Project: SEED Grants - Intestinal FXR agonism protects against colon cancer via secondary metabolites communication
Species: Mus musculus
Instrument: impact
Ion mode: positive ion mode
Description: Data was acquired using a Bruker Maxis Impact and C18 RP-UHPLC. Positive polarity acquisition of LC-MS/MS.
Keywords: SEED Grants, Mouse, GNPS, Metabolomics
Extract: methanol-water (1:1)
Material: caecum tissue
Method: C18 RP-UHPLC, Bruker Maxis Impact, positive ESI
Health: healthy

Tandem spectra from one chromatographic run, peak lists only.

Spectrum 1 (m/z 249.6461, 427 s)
100.9581 : 5,
115.0527 : 6,
119.0738 : 4,
146.0592 : 7,
177.0769 : 9,
181.0830 : 6,
182.0959 : 6,
196.1126 : 17,
197.1198 : 100,
198.1220 : 29,
199.1233 : 6,
211.1381 : 10,
219.8748 : 7,
236.0318 : 4

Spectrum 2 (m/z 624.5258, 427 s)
289.9419 : 1,
331.9545 : 2,
351.9592 : 1,
393.9697 : 3,
413.9742 : 2,
415.9707 : 2,
455.9872 : 3,
457.9833 : 1,
475.9933 : 3,
477.9894 : 5,
540.0051 : 14,
541.0085 : 2,
558.0120 : 5,
622.0287 : 100

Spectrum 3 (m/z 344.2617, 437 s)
87.0311 : 7,
95.0884 : 19,
116.0597 : 7,
172.1062 : 6,
193.9978 : 6,
240.2677 : 100,
241.2682 : 15,
255.2128 : 12,
264.2666 : 8,
281.2401 : 7,
298.2527 : 52,
299.2612 : 12,
300.2690 : 7,
344.2589 : 44

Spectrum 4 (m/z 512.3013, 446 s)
196.1121 : 3,
197.1178 : 28,
198.1218 : 4,
210.1272 : 6,
211.1335 : 100,
212.1369 : 14,
213.1404 : 1,
225.1508 : 1,
239.1661 : 4,
240.1650 : 1,
483.2648 : 1,
484.2727 : 2,
497.2829 : 1,
512.3014 : 23

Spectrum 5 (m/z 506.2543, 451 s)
83.0485 : 3,
105.0711 : 100,
106.0737 : 11,
111.0453 : 6,
119.0499 : 17,
121.0651 : 16,
137.0611 : 2,
185.0972 : 5,
229.0875 : 2,
249.1120 : 40,
250.1158 : 7,
369.1652 : 2,
465.3288 : 7,
466.3337 : 4

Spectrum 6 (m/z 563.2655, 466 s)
95.0846 : 7,
101.0264 : 8,
135.1154 : 13,
163.1492 : 7,
175.1503 : 10,
189.1631 : 9,
201.1646 : 19,
203.1796 : 7,
219.1707 : 13,
257.2276 : 10,
423.3630 : 20,
504.2552 : 19,
505.2527 : 7,
563.2661 : 100

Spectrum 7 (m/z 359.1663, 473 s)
130.9995 : 57,
140.9862 : 100,
149.0099 : 47,
153.9917 : 44,
154.9641 : 42,
154.9989 : 49,
157.0168 : 46,
167.0002 : 69,
174.9901 : 70,
178.9795 : 40,
186.9895 : 40,
189.0014 : 36,
209.0067 : 40,
213.0063 : 39

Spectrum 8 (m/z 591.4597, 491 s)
97.0998 : 2,
293.2057 : 7,
309.6648 : 2,
321.2387 : 21,
322.2404 : 5,
459.2101 : 3,
460.2278 : 4,
461.2362 : 4,
492.2515 : 3,
520.2386 : 2,
533.2545 : 16,
534.2584 : 5,
565.2852 : 3,
591.4617 : 100

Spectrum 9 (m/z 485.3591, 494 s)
80.9515 : 1,
107.0888 : 2,
158.0594 : 2,
162.0239 : 2,
163.0016 : 2,
187.0368 : 15,
188.0431 : 2,
197.1209 : 4,
257.1543 : 1,
367.1982 : 2,
467.3193 : 3,
482.3649 : 2,
483.3114 : 2,
485.3602 : 100

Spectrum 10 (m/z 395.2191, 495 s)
148.9630 : 25,
156.9779 : 24,
167.0350 : 22,
170.9951 : 42,
173.0107 : 30,
174.9893 : 100,
177.0033 : 35,
181.0511 : 22,
185.0092 : 25,
189.0053 : 73,
191.0006 : 23,
191.0205 : 22,
199.0241 : 23,
203.0229 : 23

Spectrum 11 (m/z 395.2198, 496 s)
148.9607 : 35,
149.0147 : 25,
150.9579 : 25,
157.0149 : 25,
161.0104 : 27,
173.0096 : 32,
174.9911 : 94,
176.9836 : 46,
177.0041 : 34,
181.0515 : 31,
185.0088 : 29,
189.0066 : 100,
191.0016 : 42,
203.0208 : 28

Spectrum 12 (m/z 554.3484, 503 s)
197.1192 : 15,
198.1194 : 4,
210.1240 : 6,
211.1331 : 100,
212.1355 : 14,
223.0603 : 3,
292.1438 : 2,
299.0600 : 5,
412.2768 : 2,
437.3570 : 2,
483.2631 : 2,
484.2701 : 15,
485.2691 : 5,
554.3463 : 10

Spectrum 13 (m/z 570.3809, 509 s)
86.0948 : 3,
170.1063 : 3,
176.1016 : 3,
196.1088 : 5,
197.1175 : 63,
198.1212 : 10,
203.1668 : 4,
210.1272 : 6,
211.0797 : 3,
211.1344 : 100,
212.1389 : 11,
220.8920 : 3,
424.3429 : 3,
570.3770 : 29

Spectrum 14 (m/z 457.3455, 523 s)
172.0761 : 11,
218.0812 : 8,
240.2667 : 32,
241.2772 : 6,
255.2121 : 11,
264.2715 : 11,
281.2240 : 10,
298.2544 : 100,
299.2578 : 28,
300.2503 : 15,
354.3291 : 10,
411.3438 : 9,
440.3204 : 6,
457.3464 : 25

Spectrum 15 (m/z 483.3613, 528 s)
116.0548 : 10,
140.1069 : 10,
172.0773 : 13,
266.2856 : 26,
278.2814 : 7,
281.2266 : 6,
290.2809 : 6,
307.2501 : 9,
324.2713 : 100,
325.2748 : 16,
334.3568 : 7,
380.3496 : 25,
437.3531 : 7,
483.3610 : 26

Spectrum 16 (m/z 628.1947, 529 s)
167.0560 : 21,
223.0629 : 56,
224.0608 : 13,
225.0441 : 36,
281.0514 : 14,
285.0083 : 49,
299.0608 : 60,
300.0631 : 15,
355.0712 : 100,
356.0710 : 47,
357.0695 : 22,
359.0259 : 29,
371.0995 : 17,
373.0802 : 17

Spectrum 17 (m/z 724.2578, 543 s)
101.0725 : 2,
359.0536 : 1,
369.0701 : 1,
415.1097 : 3,
622.1699 : 2,
627.1694 : 2,
667.1995 : 6,
669.1955 : 3,
683.2331 : 100,
684.2347 : 38,
685.2317 : 45,
686.2339 : 9,
701.2407 : 3,
703.2533 : 2

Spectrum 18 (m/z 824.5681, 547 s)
129.0784 : 7,
252.2666 : 78,
253.2724 : 25,
270.2781 : 30,
286.0662 : 33,
287.0773 : 5,
313.2669 : 7,
350.2440 : 7,
351.2461 : 6,
494.2858 : 100,
495.2888 : 24,
806.5648 : 6,
807.5499 : 6,
824.5673 : 9

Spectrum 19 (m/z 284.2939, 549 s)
84.0824 : 24,
107.0876 : 21,
115.9666 : 22,
126.1281 : 14,
192.8735 : 27,
210.2267 : 10,
210.8821 : 30,
228.8933 : 33,
230.8928 : 12,
231.8967 : 16,
246.8975 : 14,
256.8946 : 11,
266.2857 : 14,
284.2920 : 100

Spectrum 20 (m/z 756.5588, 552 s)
138.0638 : 5,
162.9034 : 6,
184.0736 : 9,
208.9010 : 5,
211.1344 : 8,
213.1331 : 4,
293.2328 : 5,
324.2792 : 4,
338.2728 : 5,
343.2130 : 4,
515.8504 : 4,
617.5380 : 4,
753.4980 : 4,
756.5596 : 100

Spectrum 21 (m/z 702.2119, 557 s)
223.0622 : 48,
225.0425 : 23,
281.0489 : 20,
285.0099 : 27,
299.0630 : 56,
300.0635 : 28,
303.0174 : 18,
355.0671 : 100,
356.0653 : 27,
357.0686 : 14,
359.0269 : 60,
360.0304 : 25,
371.1013 : 17,
429.0859 : 15

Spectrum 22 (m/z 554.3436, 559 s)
118.0341 : 12,
154.0687 : 23,
156.0831 : 19,
172.0792 : 100,
182.0658 : 12,
183.0690 : 13,
310.2581 : 83,
311.2570 : 14,
317.0982 : 32,
355.2772 : 31,
409.3230 : 29,
410.3229 : 16,
510.3506 : 18,
554.3425 : 49

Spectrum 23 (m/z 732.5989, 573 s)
162.9050 : 9,
184.0754 : 60,
266.2883 : 17,
284.2943 : 31,
298.3045 : 13,
534.5200 : 45,
535.5427 : 13,
550.4615 : 14,
552.5325 : 100,
553.5408 : 52,
570.5429 : 51,
571.5494 : 15,
616.4368 : 17,
632.4202 : 28

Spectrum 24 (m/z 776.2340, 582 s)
167.0581 : 15,
223.0629 : 26,
285.0077 : 27,
299.0614 : 48,
300.0619 : 19,
303.0211 : 16,
355.0699 : 100,
356.0711 : 28,
357.0688 : 15,
359.0284 : 47,
360.0287 : 17,
371.0996 : 30,
373.0822 : 16,
429.0879 : 28

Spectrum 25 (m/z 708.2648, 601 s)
433.1185 : 4,
651.2082 : 8,
653.2050 : 5,
667.2378 : 100,
667.7410 : 7,
668.2399 : 43,
668.7502 : 4,
669.2332 : 44,
670.2372 : 13,
671.2258 : 4,
685.2487 : 8,
686.2451 : 4,
687.2578 : 6,
708.2637 : 6

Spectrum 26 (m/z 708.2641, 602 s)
383.0813 : 5,
417.1221 : 5,
651.2081 : 8,
652.2010 : 7,
653.2084 : 6,
667.2370 : 100,
668.2385 : 31,
668.7296 : 6,
669.2354 : 46,
670.2337 : 17,
671.2218 : 6,
685.2456 : 12,
686.2502 : 4,
687.2532 : 5

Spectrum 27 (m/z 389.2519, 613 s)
101.0630 : 9,
123.0091 : 7,
140.0648 : 7,
149.0246 : 6,
149.0638 : 7,
205.1165 : 5,
329.0806 : 7,
349.8232 : 5,
373.2015 : 7,
387.1985 : 7,
387.2349 : 35,
387.2697 : 23,
389.2507 : 100

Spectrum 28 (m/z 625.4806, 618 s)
393.9717 : 3,
415.9742 : 3,
455.9912 : 5,
456.9950 : 4,
475.9934 : 3,
476.9948 : 3,
477.9893 : 4,
478.9959 : 3,
540.0059 : 11,
541.0067 : 7,
558.0158 : 6,
622.0287 : 100,
623.0341 : 46,
625.4767 : 5

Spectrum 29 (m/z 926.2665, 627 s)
167.0565 : 19,
223.0612 : 31,
299.0617 : 52,
341.0167 : 19,
355.0681 : 100,
356.0694 : 59,
357.0688 : 29,
359.0301 : 42,
360.0291 : 16,
361.0291 : 18,
371.0993 : 53,
429.0894 : 22,
430.0870 : 18,
445.1188 : 17

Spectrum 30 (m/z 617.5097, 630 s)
205.0829 : 6,
226.1841 : 6,
290.9228 : 8,
319.2266 : 7,
321.2435 : 48,
322.2406 : 7,
415.9756 : 9,
477.9871 : 9,
540.0043 : 26,
560.4991 : 27,
561.5098 : 12,
615.3923 : 6,
615.4910 : 8,
617.5082 : 100

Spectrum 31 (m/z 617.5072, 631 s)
163.0009 : 9,
321.2379 : 81,
322.2414 : 25,
331.9565 : 10,
333.9557 : 9,
353.9607 : 9,
415.9789 : 12,
479.0152 : 9,
537.1194 : 8,
540.0065 : 22,
540.3337 : 10,
558.0007 : 10,
560.4966 : 14,
617.5145 : 100

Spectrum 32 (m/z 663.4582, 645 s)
260.1303 : 4,
327.0730 : 6,
383.1385 : 15,
439.2049 : 38,
440.2109 : 25,
459.2209 : 5,
495.2675 : 100,
496.2714 : 22,
497.2737 : 10,
551.3273 : 76,
552.3339 : 30,
607.3933 : 57,
608.4006 : 11,
663.4625 : 8

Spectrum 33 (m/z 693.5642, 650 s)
133.9751 : 5,
136.1227 : 3,
156.0928 : 4,
190.9063 : 3,
196.8618 : 3,
198.8598 : 3,
242.0903 : 3,
353.2660 : 11,
361.0860 : 3,
363.2827 : 4,
436.8174 : 3,
442.9654 : 3,
452.7361 : 3,
693.5651 : 100

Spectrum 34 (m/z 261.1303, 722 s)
94.0736 : 7,
108.0453 : 8,
149.1153 : 6,
150.0603 : 6,
164.0834 : 7,
176.0750 : 8,
176.0968 : 7,
176.1446 : 8,
184.1007 : 6,
193.1323 : 6,
261.1292 : 100

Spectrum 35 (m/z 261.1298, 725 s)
117.8553 : 5,
133.0670 : 7,
151.1126 : 6,
152.0818 : 6,
162.0816 : 6,
172.1042 : 5,
175.1161 : 6,
185.0787 : 5,
186.0083 : 5,
187.0828 : 5,
215.0867 : 5,
219.1451 : 7,
233.1407 : 7,
261.1317 : 100

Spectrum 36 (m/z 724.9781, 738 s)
129.1019 : 4,
582.0225 : 13,
602.0188 : 9,
639.9306 : 3,
681.9523 : 17,
683.9524 : 23,
685.9467 : 6,
701.9625 : 100,
702.9639 : 13,
703.9614 : 50,
704.9624 : 9,
711.9671 : 14,
713.9571 : 12,
724.9803 : 4

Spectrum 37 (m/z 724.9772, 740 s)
582.0166 : 17,
602.0262 : 8,
637.9547 : 6,
663.9412 : 6,
681.9567 : 13,
683.9509 : 24,
685.9464 : 6,
701.9604 : 100,
702.9626 : 17,
703.9617 : 48,
704.9620 : 6,
711.9502 : 11,
713.9549 : 7,
724.9781 : 4

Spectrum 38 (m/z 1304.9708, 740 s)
204.0840 : 2,
622.0266 : 1,
681.9570 : 3,
683.9482 : 20,
684.9564 : 3,
685.9611 : 5,
701.9622 : 100,
702.9662 : 12,
703.9633 : 42,
704.9616 : 3,
711.9557 : 8,
712.9576 : 3,
713.9572 : 4,
1304.9703 : 19

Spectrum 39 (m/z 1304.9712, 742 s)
622.0344 : 3,
681.9479 : 3,
683.9520 : 18,
684.9458 : 3,
685.9577 : 7,
686.9660 : 2,
701.9623 : 100,
702.9658 : 15,
703.9579 : 38,
704.9645 : 4,
711.9511 : 11,
712.9564 : 2,
713.9647 : 5,
1304.9656 : 19
